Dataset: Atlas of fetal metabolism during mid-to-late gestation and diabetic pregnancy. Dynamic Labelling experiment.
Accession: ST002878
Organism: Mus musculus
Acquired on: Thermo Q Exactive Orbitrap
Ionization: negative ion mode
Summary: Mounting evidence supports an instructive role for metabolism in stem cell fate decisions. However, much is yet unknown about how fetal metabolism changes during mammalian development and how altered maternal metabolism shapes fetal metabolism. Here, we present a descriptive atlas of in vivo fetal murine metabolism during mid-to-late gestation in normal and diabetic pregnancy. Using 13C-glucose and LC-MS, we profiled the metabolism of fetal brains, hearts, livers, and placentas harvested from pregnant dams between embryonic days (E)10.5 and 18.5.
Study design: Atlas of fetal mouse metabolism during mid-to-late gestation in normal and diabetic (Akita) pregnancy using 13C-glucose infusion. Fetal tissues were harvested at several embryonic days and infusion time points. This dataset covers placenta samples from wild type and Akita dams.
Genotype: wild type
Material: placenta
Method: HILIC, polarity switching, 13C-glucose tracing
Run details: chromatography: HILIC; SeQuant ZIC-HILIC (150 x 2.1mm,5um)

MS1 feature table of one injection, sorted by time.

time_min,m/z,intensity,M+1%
16.29,156.0551,8.3e3,-
16.29,377.1403,7.7e3,-
16.29,174.9454,7.3e3,-
16.29,438.8227,7.1e3,-
16.29,180.0763,6.6e3,-
16.35,156.9499,8.5e3,-
16.35,259.9195,7.4e3,-
16.40,358.8465,9.7e3,-
16.46,98.0344,9.6e3,-
16.46,123.9005,9.1e3,-
16.46,518.8166,7.4e3,-
16.57,162.9588,2.1e5,-
16.57,290.8872,1.1e4,-
16.57,492.7914,8.2e3,-
16.62,172.9911,9.1e3,-
16.68,96.9911,1.0e4,-
16.68,378.8558,1.0e4,-
16.68,129.9987,7.0e3,-
16.73,482.8222,1.8e4,-
16.73,366.8497,1.4e4,-
16.73,478.8061,8.9e3,-
16.73,183.1011,8.1e3,-
16.79,166.0602,3.0e4,-
16.79,398.8387,1.1e4,-
16.79,253.0849,9.0e3,-
16.79,177.0401,8.1e3,-
16.79,153.0653,7.6e3,-
16.84,337.8657,2.0e4,-
16.84,149.0592,7.8e3,-
16.84,458.8052,6.4e3,-
16.90,297.2422,8.7e3,-
16.90,140.0337,8.5e3,-
16.95,212.0923,8.4e3,-
17.01,376.8586,9.4e4,-
17.01,134.8930,2.0e4,-
17.01,158.0344,9.7e3,-
17.01,141.0541,9.5e3,-
17.01,286.9107,9.5e3,-
17.01,246.0560,8.6e3,-
17.01,260.1281,7.4e3,-
17.06,208.9331,2.0e4,-
17.06,210.9302,9.2e3,-
17.06,248.0786,8.0e3,-
17.11,498.7980,1.5e4,-
17.11,94.9823,1.5e4,-
17.11,220.9473,1.0e4,-
17.17,203.0920,1.0e4,-
17.28,437.8247,1.5e4,-
17.28,190.0606,7.9e3,-
17.28,161.0816,7.8e3,-
17.28,242.8718,6.9e3,-
17.33,415.8430,1.5e4,-
17.33,385.8590,1.3e4,-
17.33,159.0296,8.8e3,-
17.33,147.0548,8.5e3,-
17.44,156.9068,1.8e4,-
17.44,185.9631,8.6e3,-
17.50,377.8580,1.6e4,-
17.50,212.0923,1.1e4,-
17.50,200.0562,8.5e3,-
17.55,180.0763,8.6e3,-
17.55,239.8700,8.2e3,-
17.55,71.0123,7.6e3,-
17.61,94.9946,9.3e3,-
17.61,386.1806,9.2e3,-
17.61,124.9898,9.2e3,-
17.61,140.0101,8.0e3,-
17.61,139.9364,7.4e3,-
17.66,356.8646,1.1e4,-
17.66,416.8307,1.1e4,-
17.66,137.0228,9.5e3,-
17.66,458.8499,7.7e3,-
17.66,204.0875,7.1e3,-
17.72,430.8173,1.0e4,-
17.72,103.0385,9.1e3,-
17.77,166.0454,1.7e4,-
17.77,388.0280,9.2e3,-
17.83,94.9822,1.6e4,-
17.83,234.9559,8.5e3,-
17.88,452.7991,1.0e4,-
17.88,182.0556,9.9e3,-
17.93,131.0698,1.0e4,-
17.93,182.9871,1.0e4,-
17.99,94.9822,1.6e4,-
17.99,312.9022,1.5e4,-
17.99,310.8843,9.5e3,-
17.99,281.2474,8.5e3,-
17.99,177.0905,8.0e3,-
17.99,132.0287,7.5e3,-
18.04,392.8615,7.0e4,-
18.10,326.1862,2.1e4,-
18.10,652.7578,1.4e4,-
18.10,412.8607,1.3e4,-
18.15,296.8737,2.6e4,-
18.15,374.8509,9.9e3,-
18.15,162.8919,8.2e3,-
18.21,414.8432,6.2e4,-
18.21,192.0216,1.1e4,-
18.21,662.8259,9.7e3,-
18.21,262.1437,9.6e3,-
18.21,432.8539,8.9e3,-
18.21,295.9098,8.2e3,-
18.26,336.8663,1.1e5,-
18.26,94.9883,9.9e3,-
18.31,153.0653,4.0e4,-
18.31,461.1580,1.1e4,-
18.31,215.0551,9.9e3,-
18.31,176.0814,8.9e3,-
18.37,139.0132,8.3e3,-
18.42,219.9385,9.1e3,-
18.42,118.9405,7.0e3,-
18.48,330.8581,1.8e4,-
18.48,370.8502,1.6e4,-
18.48,181.0604,1.0e4,-
18.48,354.9198,9.4e3,-
18.48,111.9359,7.5e3,-
18.53,454.8356,1.3e4,-
18.59,354.8768,8.9e4,-
18.64,262.1436,9.5e3,-
18.64,125.0956,9.3e3,-
18.64,105.0541,7.8e3,-
18.75,388.0279,1.0e4,-
18.75,386.8459,1.0e4,-
18.75,185.0449,9.6e3,-
18.75,430.8178,8.2e3,-
18.75,542.7888,8.2e3,-
18.80,377.8401,1.2e4,-
18.80,183.1011,9.8e3,-
18.80,232.0827,9.2e3,-
18.80,85.0028,9.0e3,-
18.80,269.2111,8.6e3,-
18.80,131.0697,8.6e3,-
18.86,137.0227,8.3e3,-
18.92,321.0098,8.7e3,-
18.97,94.9823,1.7e4,-
18.97,185.1166,1.2e4,-
19.02,569.9348,1.2e4,-
19.02,214.9376,9.8e3,-
19.08,574.7808,9.1e3,-
19.13,208.9331,2.0e4,-
19.13,514.8144,1.1e4,-
19.13,272.9284,9.1e3,-
19.13,210.9301,8.9e3,-
19.19,397.8363,1.3e4,-
19.19,355.0964,8.8e3,-
19.19,354.8891,8.7e3,-
19.24,156.9548,1.5e4,-
19.24,277.1831,1.2e4,-
19.24,134.8930,1.2e4,-
19.30,118.0074,1.5e5,-
19.30,442.8298,1.1e4,-
19.30,240.9485,1.0e4,-
19.30,204.0875,9.9e3,-
19.30,76.9865,8.9e3,-
19.35,161.0816,9.9e3,-
19.41,208.0964,1.0e4,-
19.41,166.9558,9.8e3,-
19.46,366.8492,1.4e4,-
19.52,398.8381,1.2e4,-
19.52,109.0279,9.1e3,-
19.52,461.1577,8.4e3,-
19.68,432.8965,1.4e4,-
19.68,377.8401,1.1e4,-
19.73,492.8328,2.4e4,-
19.73,166.0454,1.8e4,-
19.73,358.8466,1.1e4,-
19.73,94.9942,1.0e4,-
19.73,183.1009,9.8e3,-
19.73,388.0275,9.7e3,-
19.73,149.0591,8.6e3,-
19.73,96.9911,7.9e3,-
19.79,255.9174,2.7e4,-
19.79,145.0965,1.0e4,-
19.79,248.0782,1.0e4,-
19.84,210.0766,1.1e4,-
19.84,156.9471,1.1e4,-
19.84,146.9858,1.1e4,-
19.89,254.9298,3.0e4,-
19.95,316.8812,2.4e4,-
19.95,552.7989,1.9e4,-
20.01,76.9809,1.9e4,-
20.01,129.0653,9.1e3,-
20.11,514.8137,7.9e3,-
20.16,470.8507,1.6e4,-
20.22,256.9146,2.1e4,-
20.27,392.8740,2.0e4,-
20.27,242.1028,1.0e4,-
20.33,410.8840,1.9e4,-
20.33,352.8401,1.4e4,-
20.33,253.0848,1.1e4,-
20.33,240.9485,1.1e4,-
20.38,158.0455,1.2e4,-
20.38,192.0398,1.1e4,-
20.38,103.0385,1.1e4,-
20.38,144.1095,1.0e4,-
20.44,332.8950,3.5e4,-
20.44,198.9652,1.3e4,-
20.44,366.0457,1.1e4,-
20.44,496.8346,1.1e4,-
20.49,393.8609,1.5e4,-
20.49,662.8258,1.0e4,-
20.54,370.8917,2.7e4,-
20.54,469.9757,1.2e4,-
20.54,133.0125,1.1e4,-
20.54,106.0475,8.7e3,-
20.60,388.8899,3.6e4,-
20.60,214.9252,2.1e4,-
20.60,354.9016,1.7e4,-
20.60,156.9549,1.5e4,-
20.65,292.9151,4.8e4,-
20.65,510.8734,1.3e4,-
20.65,220.9473,1.1e4,-
20.71,411.0876,1.4e4,-
20.71,334.8838,1.2e4,-
20.76,191.0182,1.3e5,9
20.76,630.7755,1.7e4,-
20.76,229.0711,1.2e4,-
20.76,161.0816,1.2e4,-
20.82,330.9200,4.2e4,-
20.82,232.9480,3.9e4,-
20.82,566.8379,3.0e4,-
20.82,547.9525,2.0e4,-
20.82,94.9946,1.2e4,-
20.82,388.0278,1.2e4,-
20.82,208.0964,1.1e4,-
20.82,155.1061,1.0e4,-
20.82,156.9472,1.0e4,-
20.82,338.8630,9.7e3,-
20.82,416.8311,9.6e3,-
20.82,176.8937,8.9e3,-
20.87,408.8973,5.0e4,-
20.87,251.9459,4.0e4,-
20.87,484.8772,3.4e4,-
20.87,156.9551,1.8e4,-
20.87,276.9427,1.3e4,-
20.87,214.9375,1.1e4,-
20.87,116.0701,8.8e3,-
20.87,182.9870,8.8e3,-
20.92,448.8688,3.7e4,-
20.92,252.9433,2.9e4,-
20.92,155.9577,2.8e4,-
20.92,274.8908,1.1e4,-
20.92,237.8698,1.0e4,-
20.92,158.0707,9.1e3,-
20.98,407.8999,7.5e4,-
20.98,310.9131,4.2e4,-
20.98,488.8610,3.4e4,-
20.98,352.8815,2.5e4,-
20.98,430.8580,2.1e4,-
20.98,270.8923,2.0e4,-
20.98,233.9353,1.4e4,-
20.98,366.8492,1.2e4,-
20.98,355.0962,1.1e4,-
21.03,525.9705,1.2e4,-
21.03,242.1027,1.1e4,-
21.09,315.8838,3.8e4,-
21.09,276.9250,1.8e4,-
21.09,354.9196,1.2e4,-
21.14,232.9357,1.1e5,-
21.14,154.9705,9.4e4,-
21.14,194.9631,2.8e4,-
21.14,526.8457,1.9e4,-
21.14,343.0618,8.9e3,-
21.20,96.9957,2.1e4,-
21.25,136.9474,2.6e4,-
21.25,644.8154,1.2e4,-
21.25,94.9945,1.1e4,-
21.31,507.9602,1.4e4,-
21.31,99.0072,9.2e3,-
21.47,447.9940,2.5e4,-
21.52,166.0458,1.8e4,-
21.52,94.9944,1.3e4,-
21.58,569.9347,1.3e4,-
21.58,185.1167,1.3e4,-
21.58,250.1436,1.1e4,-
21.58,208.0964,1.1e4,-
21.63,122.0708,9.9e3,-
21.69,156.9551,1.5e4,-
21.69,469.9755,1.3e4,-
21.69,94.9945,1.2e4,-
21.74,332.9072,1.9e4,-
21.74,174.9655,1.3e4,-
21.74,174.0767,1.0e4,-
21.80,288.0690,2.4e4,-
21.80,166.0454,1.9e4,-
21.85,173.9683,2.1e4,-
21.85,262.1437,1.2e4,-
21.85,106.0157,1.1e4,-
21.85,146.9858,9.5e3,-
21.96,136.9898,2.3e4,-
21.96,92.0331,1.2e4,-
22.02,498.7983,1.0e4,-
22.07,294.9222,1.5e4,-
22.07,397.8364,1.0e4,-
22.07,356.8640,9.7e3,-
22.07,125.0228,8.7e3,-
22.13,94.0075,2.4e4,-
22.13,210.0770,1.2e4,-
22.13,103.0021,1.1e4,-
22.18,294.9103,7.6e4,-
22.18,414.8559,1.5e4,-
22.18,99.0072,1.1e4,-
22.18,377.8402,9.6e3,-
22.23,94.9946,1.3e4,-
22.29,94.9823,1.6e4,-
22.34,169.0602,1.4e4,-
22.40,240.1420,1.7e4,-
22.40,514.8141,1.2e4,-
22.40,125.0704,1.2e4,-
22.40,174.0769,1.0e4,-
22.40,129.0653,9.7e3,-
22.40,233.0665,9.7e3,-
22.40,103.0385,9.7e3,-
22.45,276.8998,5.0e4,-
22.45,498.7977,1.3e4,-
22.45,464.8109,1.1e4,-
22.45,116.0701,9.0e3,-
22.51,316.8917,5.7e4,-
22.51,342.8708,3.2e4,-
22.51,234.9559,1.7e4,-
22.51,117.0541,1.6e4,-
22.56,100.0024,6.1e4,-
22.56,416.8516,2.9e4,-
22.56,88.0025,1.1e4,-
22.62,382.8634,4.8e4,-
22.62,120.9948,3.9e4,-
22.62,482.8220,3.6e4,-
22.62,343.8686,2.4e4,-
22.62,366.8868,1.5e4,-
22.67,355.8768,4.1e4,-
22.67,300.9152,3.5e4,-
22.67,448.8345,3.2e4,-
22.67,396.8501,2.6e4,-
22.67,340.9074,2.5e4,-
22.67,406.8792,2.4e4,-
22.67,449.8325,1.8e4,-
22.67,588.7859,1.7e4,-
22.67,436.8405,1.3e4,-
22.72,488.8266,3.0e4,-
22.72,456.8321,2.3e4,-
22.72,391.8650,2.3e4,-
22.72,156.0398,1.9e4,-
22.78,478.8554,3.3e4,-
22.78,416.8386,3.3e4,-
22.78,140.0337,2.4e4,-
22.78,412.8836,2.0e4,-
22.78,695.8723,1.9e4,-
22.78,165.0765,1.9e4,-
22.83,101.0341,3.3e4,-
22.83,136.0388,2.0e4,-
22.83,203.0922,1.7e4,-
22.89,121.0391,2.1e5,-
22.89,111.0184,2.0e5,-
22.89,632.7895,1.9e5,-
22.89,137.0340,1.9e5,-
22.89,108.0187,1.8e5,-
22.89,665.7754,1.8e5,-
22.89,110.0344,1.8e5,-
22.89,163.0608,1.7e5,-
22.89,559.8111,1.7e5,-
22.89,92.0239,1.6e5,-
22.89,150.0656,1.6e5,-
22.89,113.0340,1.6e5,-
22.89,119.0234,1.6e5,-
22.89,685.7714,1.6e5,-
22.89,164.0449,1.4e5,-
22.89,80.9637,1.4e5,-
22.89,99.0184,1.4e5,-
22.89,118.0394,1.4e5,-
22.89,175.0609,1.4e5,-
22.89,123.0183,1.4e5,-
22.89,97.0392,1.4e5,-
22.89,579.8075,1.3e5,-
22.89,150.0292,1.3e5,-
22.89,160.0499,1.3e5,-
22.89,152.0449,1.2e5,-
22.89,96.0075,1.2e5,-
22.89,114.0181,1.2e5,-
22.89,149.0452,1.1e5,-
22.89,187.0609,1.1e5,-
22.89,166.0602,1.1e5,-
22.89,161.0453,1.0e5,-
22.89,138.0292,1.0e5,-
22.89,81.0443,1.0e5,-
22.89,127.0497,1.0e5,-
22.89,133.0391,1.0e5,-
22.89,110.0232,1.0e5,-
22.89,75.0072,9.9e4,-
22.89,173.0453,9.5e4,-
22.89,139.0496,9.4e4,-
22.89,140.0449,8.4e4,-
22.89,112.0388,8.3e4,-
22.89,178.0606,8.2e4,-
22.89,149.0340,7.5e4,-
22.89,100.0024,7.5e4,-
22.89,844.7172,7.4e4,-
22.89,111.0548,7.2e4,-
22.89,179.0558,7.0e4,-
22.89,141.0289,6.9e4,-
22.89,191.0559,6.9e4,-
